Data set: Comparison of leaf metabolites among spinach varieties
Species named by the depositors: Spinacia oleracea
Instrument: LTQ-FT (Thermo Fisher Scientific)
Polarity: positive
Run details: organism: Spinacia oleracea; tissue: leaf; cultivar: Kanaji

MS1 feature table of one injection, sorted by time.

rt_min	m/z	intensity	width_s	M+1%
6.99	251.069	5.1e4	7	-
7.02	378.035	9.6e4	7	-
7.05	159.113	7.8e4	10	-
7.05	460.202	5.0e4	11	-
7.11	585.105	5.2e4	11	-
7.18	381.079	1.5e5	24	-
7.18	360.149	1.2e5	10	-
7.21	150.058	5.1e4	9	-
7.30	492.174	8.1e4	14	-
7.40	150.058	1.0e5	14	-
7.40	210.061	9.2e4	7	-
7.40	342.085	8.6e4	12	-
7.47	423.016	9.8e4	12	-
7.50	402.087	8.2e4	7	-
7.50	552.176	4.7e4	49	-
7.53	230.990	2.0e5	33	7
7.53	360.150	1.1e5	16	-
7.56	210.061	1.4e5	14	-
7.60	402.087	6.8e4	16	-
7.77	381.079	4.8e4	19	-
7.92	378.035	1.3e5	61	-
7.92	360.150	9.1e4	30	-
8.24	360.150	7.0e4	48	-
8.78	235.180	7.9e4	146	-
9.97	664.115	1.6e5	5	-
10.00	308.091	1.2e6	5	2
10.00	308.088	2.0e5	5	14
10.05	378.035	1.4e5	177	14
10.08	210.061	2.0e5	8	-
10.08	402.087	1.1e5	6	-
10.08	500.048	7.6e4	8	-
10.08	596.061	6.0e4	8	-
10.08	235.181	5.8e4	11	-
10.08	404.034	5.7e4	6	-
10.89	307.083	1.4e5	15	-
10.89	613.158	7.5e4	15	18
11.06	173.128	4.9e4	21	-
11.54	378.035	1.3e5	36	15
11.54	235.180	7.7e4	56	-
11.83	173.128	3.4e5	10	12
11.88	132.102	7.8e4	14	-
11.88	173.126	5.3e4	14	-
11.91	173.128	4.7e5	12	11
12.06	182.081	3.0e5	8	-
12.06	223.107	2.7e5	8	-
12.06	223.106	6.4e4	8	-
12.11	235.180	7.8e4	17	-
12.14	378.035	1.4e5	20	-
12.25	173.126	6.6e4	10	-
12.28	173.128	6.2e5	12	12
12.33	132.102	8.7e4	12	-
12.49	173.128	1.5e5	10	-
12.59	378.035	1.3e5	42	-
12.59	235.180	8.6e4	70	-
12.62	173.128	5.0e4	8	-
12.98	199.192	5.4e4	8	-
13.05	378.035	1.4e5	16	-
13.05	538.127	7.6e4	10	-
13.42	378.035	1.3e5	12	-
13.45	209.128	6.7e4	7	-
13.45	168.102	5.1e4	8	-
13.88	198.112	5.1e4	14	-
13.96	198.112	5.1e4	22	-
13.99	235.180	9.5e4	19	23
13.99	380.032	5.1e4	96	-
14.05	402.196	5.4e4	16	-
14.09	378.035	1.7e5	84	-
14.15	239.139	1.0e5	8	-
14.15	235.180	9.1e4	32	-
14.15	582.275	6.2e4	8	-
14.19	198.112	1.4e5	12	-
14.31	207.112	1.3e5	7	-
14.37	637.860	6.1e4	8	-
14.37	638.060	5.8e4	6	-
14.41	166.086	2.0e5	9	15
14.41	359.154	1.1e5	11	33
14.41	717.301	5.4e4	8	-
14.47	208.116	1.3e5	8	-
14.50	207.113	1.0e6	11	16
14.50	166.086	6.6e5	9	5
14.50	380.032	4.7e4	9	-
14.54	331.165	5.8e4	9	-
14.65	207.113	8.4e4	10	-
14.65	651.251	4.8e4	7	-
15.10	376.038	2.1e5	447	-
15.52	376.038	2.1e5	14	15
15.52	235.180	1.1e5	83	-
15.61	235.181	9.4e4	13	-
15.86	645.249	4.9e4	13	26
16.29	235.180	1.3e5	60	20
16.32	376.038	2.4e5	55	14
16.39	386.202	6.6e4	8	-
16.61	385.185	5.4e4	9	29
16.68	376.038	2.2e5	10	17
16.68	965.277	2.0e5	8	43
16.68	810.916	1.3e5	462	-
16.68	380.032	5.7e4	141	-
16.88	205.096	6.2e5	7	17
16.94	205.097	1.3e6	10	8
16.94	246.123	6.0e5	11	12
16.94	409.187	3.0e5	10	10
16.94	593.197	2.3e5	13	29
16.94	246.122	8.2e4	11	16
16.97	205.094	1.3e5	5	-
16.97	737.239	5.5e4	10	37
17.04	235.180	8.5e4	13	-
17.07	633.314	9.7e4	7	-
17.10	633.515	1.6e5	7	-
17.10	633.715	1.4e5	7	-
17.10	633.916	1.1e5	7	-
17.10	634.116	5.0e4	7	-
17.38	657.166	8.5e4	8	-
17.56	833.234	1.6e5	9	44
17.77	380.032	5.8e4	84	-
17.84	376.039	2.1e5	21	-
17.91	965.277	1.6e5	9	50
17.91	1117.888	6.6e4	8	-
17.91	1117.489	6.5e4	7	-
17.96	811.417	6.0e4	407	-
17.98	340.829	6.8e5	6	-
17.98	331.819	2.9e5	8	-
17.98	496.724	2.7e5	8	50
17.98	510.739	2.5e5	5	54
17.98	331.482	7.2e4	8	-
17.98	332.154	6.6e4	8	-
17.98	345.495	5.3e4	5	-
18.09	378.035	1.7e5	17	-
18.12	235.180	1.4e5	33	20
18.12	786.793	9.8e4	8	56
18.12	796.529	6.5e4	8	-
18.12	637.625	5.4e4	8	-
18.15	1048.388	2.0e6	8	164
18.15	1258.667	1.3e5	8	-
18.15	1157.089	1.3e5	8	214
18.15	1259.467	1.1e5	7	-
18.15	1048.892	8.0e4	7	-
18.15	1048.607	7.1e4	8	-
18.15	524.363	7.1e4	10	-
18.15	787.043	6.5e4	8	-
18.15	637.424	6.3e4	8	-
18.15	524.530	6.0e4	7	-
18.15	796.279	5.9e4	8	96
18.29	648.253	1.3e5	9	36
18.39	1029.377	1.4e5	9	157
18.62	235.180	1.4e5	31	-
18.62	965.278	8.5e4	8	51
18.65	792.279	8.9e4	8	-
18.65	565.249	8.0e4	9	-
18.65	792.529	6.4e4	9	-
18.68	1043.055	1.3e6	8	148
18.68	1042.994	1.8e5	8	152
18.68	1177.773	1.3e5	8	-
18.68	1043.753	1.2e5	8	-
18.68	1231.470	7.8e4	8	142
18.68	1127.310	7.4e4	9	70
18.68	634.225	7.2e4	8	-
18.68	782.793	7.2e4	8	-
18.68	1161.757	5.5e4	9	191
18.72	1177.440	1.3e5	8	-
18.75	420.186	7.8e4	11	-
18.79	1081.730	6.8e4	9	111
18.79	374.144	5.5e4	14	-
18.93	1024.380	8.9e4	9	-
18.93	1025.047	6.9e4	13	-
19.01	380.032	5.5e4	24	-
19.05	378.035	1.9e5	71	-
19.05	1001.373	1.6e5	9	165
19.05	235.180	1.5e5	34	-
19.08	1019.380	2.5e5	8	157
19.08	469.191	9.3e4	11	35
19.08	486.218	7.6e4	11	26
19.15	789.208	4.6e6	9	35
19.15	790.197	1.6e5	8	-
19.15	394.605	1.3e5	9	-
19.15	394.595	1.0e5	6	-
19.18	964.026	1.3e5	9	-
19.23	982.364	9.1e5	9	137
19.23	982.311	1.5e5	9	132
19.23	982.031	1.3e5	13	-
19.26	981.363	1.2e5	13	-
19.29	1000.372	1.4e6	10	159
19.29	1000.316	2.0e5	10	174
19.29	1201.044	1.8e5	6	-
19.29	760.017	1.4e5	8	84
19.29	1200.845	1.3e5	6	-
19.32	760.267	1.5e5	8	53
19.32	1006.048	1.2e5	8	104
19.35	1119.075	7.6e4	7	166
19.44	1141.324	2.5e5	9	55
19.44	374.144	1.4e5	9	14
19.55	378.035	1.7e5	14	-
19.58	1005.713	1.3e5	9	175
19.61	1009.283	5.9e4	11	47
19.67	563.233	4.6e5	9	23
19.67	580.259	1.8e5	9	23
19.70	266.232	4.9e4	9	-
19.81	503.248	7.5e4	9	-
19.81	538.286	5.0e4	9	-
19.84	906.633	1.6e5	9	-
19.84	906.383	1.3e5	9	85
19.84	907.134	7.5e4	9	-
19.92	773.214	5.0e5	10	36
19.96	235.180	1.6e5	74	24
20.00	803.244	2.3e5	19	-
20.00	401.608	7.3e4	11	36
20.03	803.222	7.3e6	11	29
20.03	401.612	2.8e5	9	-
20.03	671.182	2.2e5	11	-
20.03	235.181	1.6e5	11	23
20.03	401.603	1.4e5	11	-
20.03	822.200	9.2e4	9	63
20.03	401.620	6.9e4	11	-
20.03	935.269	6.0e4	7	-
20.03	401.617	5.9e4	11	27
20.03	402.115	5.0e4	9	-
20.07	376.038	2.9e5	220	-
20.07	378.035	2.1e5	35	-
20.07	803.257	1.5e5	11	25
20.07	380.032	6.5e4	44	-
20.12	754.257	5.8e4	9	-
20.15	657.166	2.4e6	9	30
20.15	328.584	7.0e4	6	-
20.21	593.244	1.2e5	11	-
20.25	610.270	6.9e4	14	28
20.34	1009.283	3.9e5	10	52
20.37	670.291	6.0e4	9	-
20.41	607.202	2.4e5	12	34
20.41	751.244	2.0e5	11	34
20.41	642.239	1.3e5	12	27
20.41	786.282	5.3e4	11	-
20.44	378.035	1.8e5	17	17
20.44	511.326	7.4e4	9	-
20.44	467.158	6.8e4	11	-
20.44	484.185	5.2e4	11	-
20.51	651.249	1.6e5	9	34
20.51	633.238	1.2e5	9	30
20.51	668.276	1.2e5	11	36
20.63	884.648	5.5e4	8	-
20.67	681.260	2.4e5	12	27
20.67	698.286	2.1e5	12	34
20.67	519.207	1.3e5	12	36
20.74	935.246	3.4e5	10	45
20.74	974.426	5.6e4	12	-
20.83	380.032	6.0e4	39	-
20.86	378.035	2.0e5	50	-
20.86	235.180	1.5e5	48	20
20.90	965.256	2.3e5	8	50
20.90	666.260	5.6e4	20	33
21.02	935.246	6.5e5	9	49
21.02	633.238	1.8e5	12	32
21.02	668.276	6.7e4	12	-
21.06	468.244	2.3e5	11	14
21.09	451.217	2.3e5	11	20
21.09	289.164	9.5e4	8	-
21.09	649.234	5.3e4	13	-
21.16	840.256	1.1e5	11	42
21.19	641.171	4.7e4	9	-
21.25	965.205	1.2e5	7	-
21.25	965.281	5.5e4	9	-
21.28	965.257	8.9e5	9	52
21.28	837.246	2.5e5	11	41
21.28	872.283	7.5e4	9	-
21.28	966.239	7.2e4	9	-
21.28	994.940	5.6e4	6	-
21.34	671.181	6.4e6	9	28
21.34	335.592	1.9e5	9	21
21.34	1341.361	1.6e5	7	67
21.34	690.157	1.1e5	9	73
21.34	335.587	6.8e4	7	-
21.34	335.598	6.0e4	9	-
21.34	335.595	5.9e4	9	68
21.37	335.584	7.6e4	7	-
21.37	1137.223	6.4e4	5	-
21.37	336.094	4.8e4	9	-
21.40	969.429	5.5e5	10	70
21.40	969.179	4.4e5	10	110
21.40	968.928	2.3e5	8	-
21.43	649.235	7.5e5	10	35
21.43	235.180	1.7e5	21	22
21.43	473.202	6.5e4	10	-
21.43	295.092	6.4e4	16	-
21.48	666.261	3.9e5	10	27
21.48	958.677	2.6e5	9	-
21.48	958.427	2.3e5	9	86
21.48	959.178	1.3e5	9	-
21.48	958.177	9.0e4	9	-
21.48	1120.984	7.1e4	9	-
21.51	937.167	3.1e5	8	58
21.51	936.917	2.6e5	8	87
21.54	936.666	1.4e5	8	-
21.61	949.262	6.7e5	11	45
21.61	926.415	3.9e5	9	-
21.61	926.165	3.5e5	9	95
21.61	926.916	2.1e5	9	-
21.61	925.914	1.9e5	9	-
21.61	949.211	8.8e4	11	39
21.61	926.366	5.7e4	9	-
21.69	1009.283	7.6e4	6	50
21.72	481.316	1.3e6	8	35
21.72	445.295	5.9e5	8	-
21.72	463.305	5.3e5	8	21
21.72	961.626	4.4e5	8	65
21.72	979.272	4.4e5	10	49
21.72	498.342	1.1e5	10	-
21.72	698.287	9.5e4	8	-
21.72	681.260	9.5e4	8	-
21.72	522.342	9.0e4	8	-
21.72	427.284	8.6e4	8	30
21.72	266.232	5.3e4	62	-
21.72	519.207	5.3e4	8	-
21.81	949.262	9.4e5	11	47
21.81	949.212	1.4e5	11	44
21.85	841.351	1.0e5	9	-
21.85	497.311	6.0e4	9	-
21.85	966.289	5.5e4	13	-
21.88	811.418	4.8e4	126	-
21.93	757.182	1.5e5	7	-
21.93	235.180	1.5e5	21	20
21.97	380.032	6.9e4	30	-
22.01	979.298	8.3e4	14	-
22.04	979.270	2.1e6	11	41
22.04	378.035	2.2e5	68	-
22.04	235.180	1.6e5	6	21
22.04	996.299	7.7e4	11	-
22.04	998.247	6.0e4	9	-
22.04	529.626	5.2e4	11	-
22.04	489.637	4.8e4	9	35
22.08	380.032	6.3e4	14	-
22.16	841.350	5.0e5	9	45
22.22	495.113	1.7e5	9	22
22.32	803.203	3.3e5	15	41
22.32	252.086	1.5e5	13	14
22.32	490.228	5.0e4	11	-
22.40	457.207	2.1e5	11	18
22.40	492.244	1.2e5	11	-
22.50	235.181	1.3e5	11	23
22.50	650.265	7.2e4	11	30
22.54	833.214	4.5e5	11	42
22.63	839.335	6.5e4	9	-
22.66	484.185	5.9e4	13	-
22.69	378.035	2.2e5	18	-
22.69	467.158	1.1e5	10	24
22.69	380.032	6.8e4	46	-
22.73	589.191	8.7e5	9	28
22.73	624.229	2.1e5	11	27
22.73	579.207	9.4e4	11	37
22.76	1281.574	2.0e5	9	68
22.76	1298.602	6.0e4	9	58
22.76	519.332	5.3e4	9	-
22.81	665.281	1.7e5	9	25
22.81	1149.532	1.3e5	9	70
22.81	1083.355	7.1e4	11	-
22.81	695.364	6.3e4	11	38
22.85	979.272	1.2e5	9	49
22.85	839.370	5.5e4	17	41
22.88	591.207	1.7e5	11	37
22.88	622.213	5.9e4	19	40
22.92	626.244	1.0e5	23	38
22.95	609.217	1.5e5	11	28
22.95	495.331	6.6e4	9	-
22.99	841.350	5.1e4	9	-
23.14	378.035	2.0e5	34	13
23.14	431.190	1.4e5	8	-
23.14	592.202	7.3e4	11	-
23.14	269.138	5.4e4	8	-
23.17	448.217	1.8e5	11	27
23.17	861.375	5.6e4	9	-
23.17	695.292	4.8e4	11	43
23.20	721.281	8.1e4	7	-
23.20	432.194	7.6e4	9	-
23.28	473.201	1.1e5	10	22
23.28	490.228	1.0e5	13	-
23.28	1251.562	8.8e4	9	80
23.28	695.363	6.0e4	11	41
23.31	291.097	2.9e5	15	18
23.31	308.124	5.0e4	8	-
23.35	1119.520	1.3e5	10	70
23.41	817.218	6.9e5	11	38
23.41	817.182	9.7e4	9	33
23.50	810.415	1.4e5	143	-
23.53	622.213	1.4e5	10	29
23.60	847.228	1.3e6	9	41
23.60	609.217	6.3e4	19	29
23.64	235.180	1.6e5	128	20
23.69	817.219	3.5e5	12	40
23.69	376.038	2.9e5	117	-
23.69	378.035	2.2e5	45	-
23.69	380.032	6.3e4	61	-
23.69	509.129	6.1e4	12	26
23.69	266.232	4.8e4	15	-
23.73	509.092	1.2e5	11	14
23.73	693.276	1.0e5	11	29
23.79	677.281	6.3e4	9	38
23.82	592.202	4.1e5	9	32
23.97	1032.225	9.0e4	16	52
24.04	694.161	1.8e5	19	31
24.08	715.081	5.7e4	21	34
24.17	847.229	7.0e4	12	-
24.31	377.041	4.8e4	20	-
24.41	378.035	2.2e5	20	15
